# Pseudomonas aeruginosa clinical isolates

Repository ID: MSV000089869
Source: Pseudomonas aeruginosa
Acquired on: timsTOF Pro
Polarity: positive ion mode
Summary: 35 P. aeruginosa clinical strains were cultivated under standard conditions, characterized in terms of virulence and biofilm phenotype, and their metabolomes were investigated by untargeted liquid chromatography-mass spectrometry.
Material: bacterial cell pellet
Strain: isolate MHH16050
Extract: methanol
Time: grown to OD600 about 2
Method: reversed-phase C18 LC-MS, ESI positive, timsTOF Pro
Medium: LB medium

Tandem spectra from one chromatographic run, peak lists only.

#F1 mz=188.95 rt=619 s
|Product m/z|INTENSITY|
|---:|---:|
|62.74|555|
|63.73|539|
|77.64|618|
|79.64|507|
|90.43|523|
|91.53|1062|
|106.40|650|
|115.34|507|
|116.33|555|
|117.32|586|
|118.32|919|
|127.24|1046|
|130.21|666|
|142.15|760|
|147.11|729|
|169.01|1364|
|171.01|4312|
|188.95|10000|

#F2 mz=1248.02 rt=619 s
|Product m/z|INTENSITY|
|---:|---:|
|70.73|9897|
|120.32|4875|
|126.25|2355|
|169.07|8770|
|194.94|4062|
|196.95|10000|
|208.88|1666|
|216.90|5625|
|244.87|5000|
|296.01|3230|
|314.07|1771|
|342.21|2188|
|343.22|2104|
|358.35|1833|
|428.03|2020|
|837.12|2000|
|838.16|1687|
|1248.02|5605|

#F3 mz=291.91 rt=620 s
|Product m/z|INTENSITY|
|---:|---:|
|105.40|983|
|120.29|2532|
|128.23|3289|
|131.22|949|
|132.20|7651|
|144.12|1107|
|146.12|2554|
|147.11|983|
|160.04|4690|
|161.05|6992|
|162.04|1107|
|170.98|870|
|217.85|1378|
|246.83|1277|
|263.86|2825|
|273.86|6113|
|274.87|1537|
|291.91|10000|

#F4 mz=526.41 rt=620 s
|Product m/z|INTENSITY|
|---:|---:|
|70.73|7764|
|86.62|2854|
|130.23|5796|
|142.15|3301|
|155.07|3430|
|156.08|2411|
|157.07|1464|
|169.01|10000|
|170.01|1606|
|180.98|1693|
|182.96|3386|
|214.91|8320|
|224.89|1320|
|249.90|1292|
|310.02|5381|
|395.67|3098|
|411.79|2683|
|526.41|2739|

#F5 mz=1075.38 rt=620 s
|Product m/z|INTENSITY|
|---:|---:|
|70.73|2482|
|86.62|2374|
|126.25|2086|
|138.17|2158|
|167.98|2051|
|178.92|2086|
|203.89|1870|
|244.86|10000|
|273.86|3525|
|355.27|1942|
|397.66|2590|
|586.54|2086|
|642.75|2338|
|658.11|2446|
|662.08|3093|
|804.59|1942|
|918.25|2734|
|1075.37|2266|

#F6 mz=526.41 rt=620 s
|Product m/z|INTENSITY|
|---:|---:|
|70.73|6133|
|86.62|1329|
|130.23|3547|
|142.15|1702|
|155.07|2083|
|168.01|1473|
|169.01|10000|
|170.01|1262|
|180.98|1626|
|182.96|1364|
|214.91|8638|
|215.91|1516|
|224.90|2185|
|281.94|1389|
|310.02|5557|
|395.66|3784|
|411.79|2439|
|526.40|2252|

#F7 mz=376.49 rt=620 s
|Product m/z|INTENSITY|
|---:|---:|
|69.74|1947|
|70.73|1932|
|79.64|1765|
|91.53|4175|
|105.43|2227|
|106.42|5127|
|118.32|826|
|120.32|897|
|127.31|784|
|130.23|4453|
|132.24|756|
|174.04|10000|
|175.03|630|
|216.90|1597|
|230.90|5825|
|258.89|2339|
|262.89|3894|
|263.89|911|

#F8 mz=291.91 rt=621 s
|Product m/z|INTENSITY|
|---:|---:|
|77.64|1498|
|92.52|2666|
|104.42|2064|
|116.32|1160|
|120.29|5615|
|128.23|3096|
|131.22|1333|
|132.20|7544|
|144.12|1388|
|146.12|3992|
|160.04|7148|
|161.05|7085|
|198.87|1663|
|246.83|2292|
|263.86|3782|
|273.86|10000|
|274.87|1324|
|291.91|7993|

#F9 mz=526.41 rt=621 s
|Product m/z|INTENSITY|
|---:|---:|
|70.73|6802|
|86.62|1122|
|130.23|4092|
|142.15|1509|
|155.07|2283|
|156.08|1256|
|169.01|10000|
|180.98|1011|
|182.96|2394|
|214.91|4771|
|215.92|1114|
|224.90|2148|
|225.90|900|
|281.94|1019|
|310.02|3799|
|395.66|1959|
|411.79|1232|
|526.41|1327|

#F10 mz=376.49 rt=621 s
|Product m/z|INTENSITY|
|---:|---:|
|69.74|1357|
|70.73|1571|
|72.73|919|
|86.62|826|
|91.53|3652|
|105.43|1021|
|106.42|1857|
|118.32|2551|
|130.23|806|
|132.23|1051|
|145.17|673|
|174.04|10000|
|216.90|1163|
|230.90|3979|
|231.90|776|
|258.89|1552|
|262.89|7510|
|376.49|1122|

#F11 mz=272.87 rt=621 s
|Product m/z|INTENSITY|
|---:|---:|
|57.84|973|
|130.23|853|
|155.08|836|
|170.01|887|
|188.92|922|
|215.84|1041|
|215.85|1519|
|216.86|819|
|217.86|1041|
|226.83|1229|
|241.83|1655|
|242.83|1604|
|243.84|1621|
|244.85|819|
|254.84|1484|
|255.84|1467|
|256.84|1399|
|272.87|10000|

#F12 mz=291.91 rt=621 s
|Product m/z|INTENSITY|
|---:|---:|
|92.52|1929|
|104.42|1962|
|105.40|943|
|120.29|3665|
|128.23|2253|
|132.20|7856|
|146.08|1085|
|146.12|6860|
|160.04|5508|
|161.05|9180|
|162.02|1929|
|222.85|1052|
|232.82|1210|
|246.83|2371|
|263.86|3540|
|273.86|6685|
|274.87|1394|
|291.92|10000|

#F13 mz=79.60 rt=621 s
|Product m/z|INTENSITY|
|---:|---:|
|47.85|646|
|49.81|451|
|61.75|1121|
|64.71|10000|
|79.60|3474|

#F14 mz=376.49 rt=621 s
|Product m/z|INTENSITY|
|---:|---:|
|69.74|1052|
|72.73|816|
|79.64|1790|
|86.62|1387|
|91.53|3982|
|92.53|1465|
|106.42|3137|
|110.42|737|
|118.32|856|
|130.23|1721|
|132.23|1022|
|174.04|10000|
|175.04|2537|
|216.90|787|
|230.90|4907|
|231.90|905|
|258.89|1445|
|262.89|5122|

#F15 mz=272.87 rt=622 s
|Product m/z|INTENSITY|
|---:|---:|
|70.73|1385|
|77.64|502|
|119.22|992|
|129.23|753|
|130.23|1087|
|140.15|681|
|167.02|609|
|201.88|789|
|202.87|573|
|203.88|538|
|216.86|4434|
|217.87|920|
|241.83|1230|
|242.83|3716|
|244.85|836|
|254.84|1840|
|255.84|2114|
|272.87|10000|

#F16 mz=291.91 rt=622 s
|Product m/z|INTENSITY|
|---:|---:|
|104.42|2534|
|116.32|1344|
|118.32|1885|
|119.29|2812|
|120.29|3435|
|128.23|1831|
|132.20|8701|
|144.12|2200|
|146.12|3833|
|160.04|4517|
|161.05|6909|
|162.02|4058|
|198.86|1903|
|246.83|2479|
|263.86|3481|
|273.86|8774|
|274.87|1478|
|291.91|10000|

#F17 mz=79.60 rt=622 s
|Product m/z|INTENSITY|
|---:|---:|
|46.85|673|
|47.85|1471|
|61.72|365|
|62.75|1846|
|63.71|1567|
|64.71|10000|
|79.57|414|
|79.60|5415|

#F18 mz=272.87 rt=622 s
|Product m/z|INTENSITY|
|---:|---:|
|89.53|589|
|105.41|682|
|140.15|572|
|154.08|572|
|167.02|486|
|203.88|418|
|215.85|648|
|216.86|1296|
|217.86|486|
|226.83|691|
|227.83|682|
|242.83|3352|
|243.84|717|
|244.85|452|
|254.83|1118|
|255.84|1331|
|270.85|657|
|272.87|10000|

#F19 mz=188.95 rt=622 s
|Product m/z|INTENSITY|
|---:|---:|
|77.64|582|
|90.53|495|
|91.53|2004|
|111.37|544|
|115.33|718|
|117.32|656|
|117.34|520|
|118.32|1114|
|130.23|854|
|132.20|495|
|143.15|755|
|145.16|544|
|154.08|743|
|169.01|792|
|171.02|6460|
|172.01|656|
|174.48|668|
|188.95|10000|

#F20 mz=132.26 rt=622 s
|Product m/z|INTENSITY|
|---:|---:|
|46.84|674|
|57.83|906|
|63.71|930|
|64.92|326|
|67.74|906|
|69.74|1768|
|70.73|837|
|74.65|930|
|86.62|10000|
|91.47|488|
|119.23|395|
|119.24|605|
|132.20|1186|

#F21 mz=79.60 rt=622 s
|Product m/z|INTENSITY|
|---:|---:|
|47.85|950|
|61.23|412|
|61.75|1461|
|62.75|1100|
|63.71|431|
|64.71|10000|
|79.60|5181|

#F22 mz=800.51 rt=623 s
|Product m/z|INTENSITY|
|---:|---:|
|70.73|6567|
|72.72|1154|
|110.39|983|
|147.14|812|
|183.02|1425|
|212.90|869|
|228.91|1097|
|243.87|926|
|244.86|1225|
|342.21|1111|
|358.34|1367|
|460.90|840|
|487.79|955|
|587.56|955|
|698.62|10000|
|699.13|8276|
|699.65|3291|
|800.52|5771|

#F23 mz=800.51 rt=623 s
|Product m/z|INTENSITY|
|---:|---:|
|70.73|3938|
|86.62|1096|
|110.39|2942|
|116.34|1763|
|126.25|936|
|171.07|1021|
|183.02|1526|
|194.94|818|
|210.93|928|
|244.85|919|
|244.87|1163|
|639.68|1256|
|698.62|8750|
|699.14|10000|
|699.65|4351|
|741.27|894|
|741.80|860|
|800.51|8379|

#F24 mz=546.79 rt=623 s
|Product m/z|INTENSITY|
|---:|---:|
|70.73|10000|
|86.62|3608|
|110.39|2607|
|116.34|9355|
|117.34|1160|
|120.32|1063|
|125.27|950|
|127.28|4495|
|136.20|1578|
|155.09|2964|
|183.02|1144|
|210.89|1127|
|228.91|2029|
|232.88|1353|
|243.87|1547|
|283.93|1031|
|301.99|870|
|399.68|1111|

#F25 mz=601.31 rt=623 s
|Product m/z|INTENSITY|
|---:|---:|
|70.73|10000|
|72.72|4177|
|86.62|2788|
|110.42|581|
|118.34|774|
|120.32|1871|
|169.07|864|
|171.07|1174|
|228.90|761|
|229.87|671|
|244.86|2013|
|244.87|787|
|267.92|581|
|274.88|619|
|292.90|774|
|423.91|594|
|514.21|709|
|515.19|594|

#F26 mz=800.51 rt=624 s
|Product m/z|INTENSITY|
|---:|---:|
|70.73|2883|
|86.62|1412|
|110.39|1663|
|116.34|1184|
|120.32|706|
|171.07|1354|
|183.02|1680|
|198.96|1068|
|244.85|1044|
|244.87|1027|
|296.01|566|
|639.68|887|
|698.62|9302|
|699.14|7603|
|699.65|4480|
|700.17|1522|
|741.80|595|
|800.51|10000|

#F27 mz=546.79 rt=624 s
|Product m/z|INTENSITY|
|---:|---:|
|70.73|8799|
|86.62|1115|
|100.48|637|
|110.39|2793|
|116.34|10000|
|117.34|1556|
|120.32|1396|
|127.28|4753|
|127.29|612|
|136.20|1384|
|155.09|3516|
|169.07|612|
|183.02|1030|
|210.89|612|
|210.93|662|
|296.05|674|
|417.40|809|
|431.55|797|

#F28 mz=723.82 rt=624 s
|Product m/z|INTENSITY|
|---:|---:|
|70.73|9844|
|72.73|798|
|86.62|3306|
|95.50|950|
|110.39|10000|
|116.34|1306|
|136.21|1216|
|138.18|3030|
|164.00|1444|
|166.01|4651|
|169.06|1255|
|228.91|2852|
|229.87|836|
|243.87|912|
|278.92|2598|
|376.47|1014|
|490.85|976|
|723.82|2280|

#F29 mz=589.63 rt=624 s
|Product m/z|INTENSITY|
|---:|---:|
|69.74|555|
|70.73|10000|
|84.58|723|
|86.62|2158|
|101.47|640|
|127.28|555|
|136.20|1237|
|183.02|933|
|210.93|2454|
|211.93|514|
|228.91|776|
|262.89|2820|
|263.89|1205|
|292.90|985|
|324.16|619|
|360.33|880|
|383.44|545|
|589.62|702|

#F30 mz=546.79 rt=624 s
|Product m/z|INTENSITY|
|---:|---:|
|70.73|8408|
|72.73|934|
|86.62|1849|
|110.39|3291|
|116.34|10000|
|117.34|794|
|120.32|838|
|121.32|550|
|127.28|2925|
|136.20|794|
|155.09|3091|
|183.02|1047|
|210.89|681|
|210.93|576|
|232.87|698|
|250.89|698|
|356.83|611|
|416.89|812|

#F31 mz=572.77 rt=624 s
|Product m/z|INTENSITY|
|---:|---:|
|70.73|10000|
|72.72|1970|
|84.58|975|
|84.62|673|
|86.62|1921|
|101.47|644|
|110.39|703|
|120.32|975|
|121.32|770|
|155.09|624|
|158.05|809|
|171.07|907|
|212.94|1160|
|214.92|1024|
|216.90|1335|
|226.86|1317|
|228.91|995|
|244.85|1833|

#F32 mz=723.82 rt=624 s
|Product m/z|INTENSITY|
|---:|---:|
|70.73|10000|
|71.72|1614|
|86.62|3491|
|110.39|6787|
|136.21|2546|
|138.18|1892|
|166.01|4229|
|169.07|1057|
|180.95|1030|
|183.02|1544|
|228.91|6660|
|229.91|1044|
|276.90|862|
|278.92|1030|
|440.19|946|
|462.46|1919|
|490.85|2225|
|723.82|1488|

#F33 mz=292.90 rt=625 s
|Product m/z|INTENSITY|
|---:|---:|
|77.64|1719|
|91.53|1882|
|104.42|2108|
|116.32|2372|
|120.29|2749|
|128.23|2573|
|132.20|2949|
|146.12|3425|
|160.04|1870|
|161.04|3074|
|162.02|2196|
|173.97|2408|
|204.87|1569|
|232.82|1744|
|246.83|1129|
|263.87|840|
|273.86|865|
|292.90|10000|

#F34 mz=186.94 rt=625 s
|Product m/z|INTENSITY|
|---:|---:|
|51.85|312|
|57.72|387|
|61.75|3125|
|73.57|482|
|75.64|378|
|77.64|944|
|90.52|397|
|99.47|567|
|115.34|604|
|116.32|1115|
|117.31|302|
|132.20|312|
|135.11|312|
|144.12|529|
|146.14|321|
|146.16|349|
|163.08|397|
|186.94|10000|

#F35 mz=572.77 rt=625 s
|Product m/z|INTENSITY|
|---:|---:|
|70.73|10000|
|72.73|2817|
|84.58|1897|
|86.62|3208|
|98.48|847|
|120.32|1534|
|126.25|1432|
|167.06|930|
|169.07|847|
|194.94|967|
|196.91|902|
|198.96|1154|
|212.94|847|
|216.90|1331|
|226.86|847|
|228.91|1339|
|244.85|2632|
|326.15|847|

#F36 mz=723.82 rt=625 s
|Product m/z|INTENSITY|
|---:|---:|
|70.73|10000|
|86.62|2382|
|110.39|4988|
|136.18|1002|
|136.21|1273|
|138.18|2040|
|166.01|1309|
|183.02|1226|
|228.91|2925|
|229.87|1132|
|229.91|896|
|250.89|1002|
|276.90|801|
|376.47|825|
|440.19|979|
|490.85|1298|
|491.87|908|
|723.82|801|

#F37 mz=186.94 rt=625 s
|Product m/z|INTENSITY|
|---:|---:|
|57.72|442|
|61.75|6245|
|62.74|287|
|65.74|352|
|74.57|304|
|77.64|304|
|79.60|281|
|83.63|257|
|89.54|334|
|99.47|723|
|103.43|304|
|115.33|340|
|116.32|281|
|117.19|245|
|127.28|1212|
|130.21|298|
|145.17|471|
|186.94|10000|

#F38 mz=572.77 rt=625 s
|Product m/z|INTENSITY|
|---:|---:|
|70.73|10000|
|72.72|1766|
|84.58|1678|
|86.62|3142|
|98.48|1023|
|101.46|656|
|120.32|2734|
|126.25|567|
|167.06|712|
|171.07|959|
|185.03|584|
|212.94|1007|
|216.90|1079|
|228.90|1135|
|243.87|880|
|244.85|4028|
|291.97|591|
|358.33|1647|

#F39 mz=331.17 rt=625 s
|Product m/z|INTENSITY|
|---:|---:|
|56.83|1471|
|57.84|1592|
|61.75|2283|
|67.74|2822|
|69.74|1832|
|70.73|2133|
|81.63|1621|
|86.53|1771|
|86.62|1832|
|87.54|2372|
|209.97|10000|
|210.97|1921|
|224.89|2252|
|250.89|1501|
|267.93|6787|
|268.93|1442|
|285.97|4744|
|331.17|3784|

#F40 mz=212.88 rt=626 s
|Product m/z|INTENSITY|
|---:|---:|
|48.44|570|
|93.52|671|
|107.43|1309|
|115.33|973|
|127.23|806|
|143.15|1006|
|144.14|537|
|153.16|772|
|154.95|906|
|167.01|1208|
|168.01|1410|
|169.01|5771|
|170.01|3389|
|173.02|1208|
|197.90|2717|
|212.86|1241|
|212.88|10000|

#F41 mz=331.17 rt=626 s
|Product m/z|INTENSITY|
|---:|---:|
|55.84|1516|
|59.75|2346|
|67.74|4080|
|81.64|2563|
|97.44|3574|
|105.36|2418|
|120.32|2491|
|196.89|1733|
|209.97|10000|
|210.98|2563|
|226.96|2781|
|250.89|3105|
|267.93|3105|
|268.83|1949|
|273.88|1553|
|285.98|2708|
|314.07|1805|
|331.17|3032|

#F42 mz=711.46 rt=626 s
|Product m/z|INTENSITY|
|---:|---:|
|69.74|919|
|70.73|8311|
|72.73|1232|
|86.62|1044|
|110.39|1232|
|126.25|1127|
|169.07|1169|
|183.02|3445|
|196.95|2151|
|197.94|1127|
|212.86|1064|
|225.88|1273|
|229.86|10000|
|268.92|1002|
|282.00|1148|
|337.22|1796|
|509.10|1711|
|709.75|1148|

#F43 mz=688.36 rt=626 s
|Product m/z|INTENSITY|
|---:|---:|
|70.73|10000|
|72.72|1181|
|84.62|1257|
|110.39|2057|
|116.34|2800|
|129.28|2247|
|130.22|1028|
|147.13|1714|
|148.13|1086|
|169.06|1105|
|183.02|1562|
|216.90|953|
|228.91|3525|
|229.86|1409|
|243.87|5220|
|244.87|1028|
|664.03|933|
|686.81|1694|

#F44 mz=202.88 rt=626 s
|Product m/z|INTENSITY|
|---:|---:|
|54.83|524|
|65.74|423|
|92.52|312|
|103.43|595|
|113.34|403|
|119.29|323|
|130.21|393|
|130.23|1028|
|131.23|333|
|158.05|555|
|162.53|615|
|167.51|504|
|179.86|373|
|183.93|453|
|184.93|10000|
|185.93|1714|
|194.92|323|
|202.88|4729|

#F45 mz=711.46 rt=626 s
|Product m/z|INTENSITY|
|---:|---:|
|70.73|10000|
|86.62|1179|
|101.46|1443|
|116.34|1091|
|133.21|1126|
|169.07|2164|
|183.02|1497|
|195.87|933|
|210.93|2024|
|212.87|2659|
|228.91|2306|
|229.86|6216|
|244.87|916|
|536.59|1162|
|594.21|1038|
|604.89|1197|
|605.41|1321|
|707.52|1056|

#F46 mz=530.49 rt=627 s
|Product m/z|INTENSITY|
|---:|---:|
|70.73|10000|
|72.72|1816|
|86.62|3611|
|101.47|1494|
|110.39|2644|
|116.34|3840|
|120.32|1517|
|136.20|1425|
|165.06|1356|
|166.05|1127|
|168.36|1562|
|171.07|1885|
|183.02|1586|
|198.96|1448|
|234.89|1081|
|244.85|1104|
|475.09|1517|
|475.60|2759|

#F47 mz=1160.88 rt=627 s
|Product m/z|INTENSITY|
|---:|---:|
|70.73|10000|
|71.72|1459|
|72.73|2460|
|86.62|5732|
|101.47|2512|
|120.32|6812|
|126.25|5000|
|167.06|1757|
|194.94|4082|
|210.93|2539|
|216.90|5024|
|244.87|2893|
|339.15|2054|
|456.36|1567|
|789.68|1892|
|837.12|2054|
|955.28|1703|
|1160.88|8647|

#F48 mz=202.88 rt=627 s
|Product m/z|INTENSITY|
|---:|---:|
|65.75|402|
|77.64|676|
|78.63|457|
|82.58|978|
|85.49|759|
|98.41|347|
|99.39|393|
|105.40|421|
|112.34|430|
|129.19|384|
|129.22|347|
|130.23|2413|
|140.15|457|
|155.07|512|
|177.48|512|
|184.93|10000|
|185.93|1362|
|202.88|4021|

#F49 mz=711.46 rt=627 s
|Product m/z|INTENSITY|
|---:|---:|
|70.73|10000|
|86.62|1238|
|110.39|1053|
|116.34|1719|
|183.02|2014|
|196.95|2180|
|197.94|942|
|212.86|1738|
|216.90|1460|
|225.88|942|
|229.86|6543|
|230.86|1017|
|232.88|1053|
|265.87|961|
|505.03|1442|
|536.59|1072|
|585.00|961|
|604.89|2107|

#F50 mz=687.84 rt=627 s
|Product m/z|INTENSITY|
|---:|---:|
|70.73|10000|
|72.73|1674|
|86.62|963|
|120.32|1591|
|129.28|1068|
|132.23|1296|
|136.20|1172|
|147.13|2177|
|167.02|1360|
|183.02|983|
|225.91|1172|
|229.86|1820|
|243.87|3433|
|244.87|963|
|262.82|1046|
|301.98|1360|
|326.16|1151|
|360.34|963|

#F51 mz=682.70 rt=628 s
|Product m/z|INTENSITY|
|---:|---:|
|70.73|10000|
|71.72|629|
|72.72|1547|
|86.62|3088|
|101.47|607|
|116.34|897|
|120.32|1372|
|127.28|2832|
|155.09|2734|
|156.09|770|
|183.02|1837|
|210.93|4434|
|228.91|2045|
|244.87|984|
|301.99|776|
|376.49|3159|
|377.50|945|
|399.67|967|

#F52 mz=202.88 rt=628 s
|Product m/z|INTENSITY|
|---:|---:|
|54.83|1146|
|65.75|540|
|77.64|540|
|82.58|1194|
|102.47|556|
|105.41|851|
|129.23|540|
|130.21|769|
|130.23|1277|
|139.19|687|
|156.07|1129|
|159.04|671|
|159.10|687|
|168.00|573|
|174.96|671|
|184.93|10000|
|185.93|1752|
|202.88|4109|

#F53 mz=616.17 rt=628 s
|Product m/z|INTENSITY|
|---:|---:|
|70.73|10000|
|72.73|8086|
|84.58|1261|
|98.48|2617|
|101.46|1713|
|102.44|1464|
|120.32|4128|
|126.25|1698|
|171.07|3506|
|172.07|1168|
|198.96|6758|
|226.86|1495|
|229.87|1246|
|244.86|2397|
|342.21|1821|
|344.22|1215|
|345.23|1433|
|586.53|1401|

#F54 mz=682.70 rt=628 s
|Product m/z|INTENSITY|
|---:|---:|
|70.73|10000|
|86.62|2396|
|120.32|1245|
|127.28|4790|
|155.09|3123|
|156.09|698|
|183.02|2856|
|210.93|5679|
|216.90|950|
|228.91|1497|
|278.94|1033|
|301.99|781|
|376.49|3713|
|377.50|1070|
|399.67|1473|
|514.21|652|
|525.39|689|
|682.71|1028|

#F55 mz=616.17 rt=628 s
|Product m/z|INTENSITY|
|---:|---:|
|70.73|10000|
|72.72|5630|
|86.62|1261|
|118.34|848|
|120.32|1907|
|126.25|1216|
|167.06|841|
|171.07|3574|
|194.94|863|
|198.92|1081|
|198.96|6094|
|199.96|803|
|216.90|1975|
|226.86|803|
|244.86|1306|
|344.22|3379|
|456.37|1043|
|586.53|2034|

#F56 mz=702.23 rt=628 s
|Product m/z|INTENSITY|
|---:|---:|
|70.73|10000|
|72.72|2996|
|86.62|1671|
|110.39|1719|
|116.36|1486|
|120.32|1602|
|169.06|1462|
|183.02|1416|
|185.03|2274|
|212.94|3413|
|225.87|4038|
|226.86|2529|
|228.91|1578|
|244.85|1765|
|344.22|4758|
|409.85|2297|
|591.61|1973|
|664.23|2529|

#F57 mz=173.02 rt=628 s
|Product m/z|INTENSITY|
|---:|---:|
|77.64|1766|
|79.63|372|
|105.40|385|
|106.42|876|
|117.32|704|
|118.33|372|
|128.13|571|
|130.23|664|
|132.16|398|
|132.22|478|
|143.05|837|
|144.14|943|
|145.14|452|
|146.16|438|
|170.01|372|
|171.02|438|
|172.99|372|
|173.02|10000|

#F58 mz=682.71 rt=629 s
|Product m/z|INTENSITY|
|---:|---:|
|70.73|10000|
|86.62|2688|
|116.34|847|
|120.32|1606|
|127.28|4089|
|155.09|4639|
|183.02|3828|
|210.93|6001|
|216.90|589|
|228.91|858|
|244.87|721|
|278.94|710|
|301.99|721|
|376.49|3782|
|377.50|1096|
|485.79|1069|
|525.39|642|
|682.70|1461|

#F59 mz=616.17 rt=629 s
|Product m/z|INTENSITY|
|---:|---:|
|70.73|10000|
|72.73|5835|
|84.58|1654|
|86.62|2007|
|98.48|856|
|101.46|943|
|118.34|1035|
|120.32|1891|
|171.07|1493|
|198.96|4900|
|216.91|1827|
|226.86|1000|
|228.87|885|
|244.85|1301|
|244.87|966|
|344.23|1724|
|586.53|1821|
|587.56|1018|

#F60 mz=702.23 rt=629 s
|Product m/z|INTENSITY|
|---:|---:|
|70.73|10000|
|72.72|2201|
|86.62|3103|
|115.37|2812|
|169.07|3545|
|185.03|2493|
|197.94|2421|
|225.88|3691|
|226.88|1981|
|228.91|2175|
|243.87|2372|
|326.15|1882|
|344.22|3691|
|345.23|1368|
|396.67|1467|
|508.09|2322|
|593.68|1711|
|664.24|1442|

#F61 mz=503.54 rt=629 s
|Product m/z|INTENSITY|
|---:|---:|
|70.73|10000|
|72.72|1713|
|81.64|748|
|86.62|2534|
|110.39|1105|
|116.34|1930|
|120.32|1062|
|122.26|618|
|136.20|2720|
|155.09|726|
|183.02|672|
|185.03|748|
|212.94|1875|
|228.91|3792|
|229.91|823|
|256.87|737|
|285.97|640|
|383.56|2059|

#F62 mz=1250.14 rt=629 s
|Product m/z|INTENSITY|
|---:|---:|
|70.73|2793|
|72.73|2925|
|86.62|1968|
|120.32|9546|
|169.07|2527|
|171.07|4973|
|194.94|5425|
|196.95|2847|
|198.96|3669|
|216.90|10000|
|232.91|4282|
|244.87|8140|
|294.00|1729|
|342.21|6621|
|428.03|4124|
|586.53|1995|
|939.69|4653|
|1250.14|6357|

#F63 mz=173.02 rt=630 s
|Product m/z|INTENSITY|
|---:|---:|
|47.91|1000|
|69.74|618|
|77.64|654|
|78.64|673|
|80.63|509|
|103.43|1309|
|105.40|1055|
|113.81|800|
|117.32|564|
|144.14|564|
|146.13|745|
|168.01|527|
|173.02|10000|

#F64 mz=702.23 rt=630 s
|Product m/z|INTENSITY|
|---:|---:|
|70.73|10000|
|72.72|3264|
|86.62|1747|
|98.48|1448|
|118.34|1655|
|169.07|3518|
|183.02|1792|
|185.03|1333|
|198.92|1885|
|199.95|1517|
|225.88|1976|
|243.87|1862|
|255.87|1195|
|281.92|1471|
|325.12|1586|
|344.22|4321|
|493.88|1333|
|661.13|1263|

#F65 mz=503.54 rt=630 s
|Product m/z|INTENSITY|
|---:|---:|
|70.73|10000|
|72.73|1159|
|86.62|4045|
|116.34|622|
|120.32|1129|
|127.28|435|
|136.20|2861|
|155.09|1129|
|185.03|3259|
|212.94|1636|
|216.90|531|
|228.91|4714|
|229.91|731|
|232.88|501|
|244.87|761|
|285.97|416|
|383.56|875|
|399.68|422|

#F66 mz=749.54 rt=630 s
|Product m/z|INTENSITY|
|---:|---:|
|70.73|10000|
|86.62|1703|
|120.32|1862|
|127.28|2385|
|128.27|688|
|155.09|2036|
|183.02|2346|
|210.93|2029|
|229.87|742|
|230.92|772|
|255.89|909|
|283.93|923|
|399.67|757|
|442.23|1885|
|485.78|667|
|514.21|1257|
|629.48|651|
|749.53|1135|

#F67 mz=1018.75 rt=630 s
|Product m/z|INTENSITY|
|---:|---:|
|70.73|10000|
|86.62|3843|
|120.32|1378|
|127.28|1962|
|136.20|3757|
|137.20|737|
|155.09|1815|
|183.02|846|
|216.90|642|
|228.91|1591|
|243.87|642|
|244.87|1058|
|383.56|3667|
|596.76|737|
|631.50|2939|
|798.93|1312|
|799.96|707|
|1018.75|1065|

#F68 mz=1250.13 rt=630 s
|Product m/z|INTENSITY|
|---:|---:|
|70.73|10000|
|72.73|5371|
|98.48|1412|
|120.32|6475|
|126.25|1824|
|167.06|1857|
|171.07|3040|
|180.98|1857|
|194.94|2661|
|198.96|1954|
|216.90|4763|
|232.91|1659|
|244.87|6143|
|342.21|3384|
|456.37|1954|
|892.04|2003|
|939.69|1873|
|1250.14|4058|

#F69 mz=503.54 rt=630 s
|Product m/z|INTENSITY|
|---:|---:|
|70.73|10000|
|72.72|1147|
|86.62|4041|
|116.34|850|
|119.30|446|
|120.32|887|
|127.28|1021|
|136.20|3035|
|137.20|356|
|155.09|1159|
|185.03|3884|
|212.94|1159|
|213.94|388|
|216.90|399|
|228.91|3296|
|244.87|909|
|285.97|462|
|383.56|856|

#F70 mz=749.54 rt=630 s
|Product m/z|INTENSITY|
|---:|---:|
|70.73|10000|
|71.72|751|
|86.62|3091|
|120.32|1310|
|127.28|3005|
|155.09|3340|
|183.02|1917|
|210.93|1550|
|228.91|983|
|301.99|871|
|324.16|1438|
|442.23|3611|
|443.25|703|
|514.21|903|
|515.23|703|
|600.88|807|
|629.47|927|
|749.53|1853|

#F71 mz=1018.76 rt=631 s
|Product m/z|INTENSITY|
|---:|---:|
|70.73|10000|
|86.62|3850|
|120.32|717|
|127.28|2783|
|136.20|4771|
|155.09|1801|
|185.03|1737|
|212.94|1323|
|216.90|947|
|228.91|1801|
|383.56|3640|
|384.57|763|
|595.74|781|
|631.50|2251|
|632.52|1140|
|723.79|781|
|798.93|1443|
|1018.75|1617|

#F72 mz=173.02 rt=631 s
|Product m/z|INTENSITY|
|---:|---:|
|67.74|522|
|77.64|1465|
|81.63|606|
|88.52|640|
|91.39|690|
|91.53|438|
|105.41|859|
|106.42|1212|
|117.32|741|
|117.33|522|
|118.33|505|
|130.24|707|
|132.22|539|
|143.14|640|
|143.15|471|
|144.14|1246|
|172.99|825|
|173.02|10000|

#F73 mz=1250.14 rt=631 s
|Product m/z|INTENSITY|
|---:|---:|
|70.73|9409|
|72.72|7573|
|120.32|10000|
|126.25|2393|
|167.06|2491|
|169.07|2720|
|171.07|4490|
|194.94|2426|
|198.96|4229|
|207.90|1967|
|216.90|5112|
|244.87|4753|
|278.96|2031|
|342.21|3965|
|428.03|2196|
|939.68|3540|
|940.73|2328|
|1250.14|9312|

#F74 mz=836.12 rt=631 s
|Product m/z|INTENSITY|
|---:|---:|
|70.73|5215|
|86.62|2341|
|116.34|3459|
|119.33|4351|
|169.07|4097|
|196.95|6362|
|198.92|2646|
|210.93|2494|
|226.86|2137|
|228.87|3486|
|229.87|2698|
|230.87|2213|
|244.86|3589|
|296.02|2137|
|344.22|6948|
|732.03|10000|
|733.06|2571|
|836.11|2417|
